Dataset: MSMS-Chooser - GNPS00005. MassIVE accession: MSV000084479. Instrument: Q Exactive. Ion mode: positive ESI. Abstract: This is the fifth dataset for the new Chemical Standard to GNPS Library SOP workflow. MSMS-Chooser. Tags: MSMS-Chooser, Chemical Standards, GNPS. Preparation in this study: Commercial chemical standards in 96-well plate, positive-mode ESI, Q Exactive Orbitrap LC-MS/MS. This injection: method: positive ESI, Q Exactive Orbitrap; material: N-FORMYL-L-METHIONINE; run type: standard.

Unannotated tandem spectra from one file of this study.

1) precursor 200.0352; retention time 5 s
64.9782	7
74.0973	9
84.9605	14
104.1402	4
126.0353	11
172.0407	16
186.9504	5
189.0173	5
193.8513	6
200.0355	100

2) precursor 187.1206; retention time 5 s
56.9657	16
70.0659	10
84.9604	55
117.9593	12
145.1016	8
160.9861	10
173.0128	8
175.0017	100
176.9809	31
187.1208	63

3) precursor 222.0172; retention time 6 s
61.0115	5
84.9604	4
126.0145	10
166.0456	6
178.0280	86
179.1073	3
190.0211	5
196.0388	5
208.0322	5
222.0175	100

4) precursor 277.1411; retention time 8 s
65.0403	3
104.9396	3
221.1178	6
235.1692	5
262.9294	11
277.1414	100

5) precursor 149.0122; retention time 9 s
84.9604	100
102.9709	20
105.9635	4
120.9812	7
121.0289	19

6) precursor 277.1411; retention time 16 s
82.0491	3
121.1013	4
123.0421	4
203.1041	4
219.0994	5
220.0566	4
221.1183	4
235.1700	4
262.9289	14
277.1414	100

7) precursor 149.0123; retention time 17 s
84.9604	100
102.9709	16
120.9814	4
121.0290	11

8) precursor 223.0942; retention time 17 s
51.0273	4
51.0806	4
53.0439	4
72.0816	7
95.0863	4
120.1148	7
123.0806	6
163.0733	9
198.9189	6
223.0946	100

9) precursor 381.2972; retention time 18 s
57.9050	8
76.9419	7
81.9963	7
84.0568	7
145.9353	7
211.1807	8
238.9212	10
255.2658	8
319.8651	8
381.2978	100
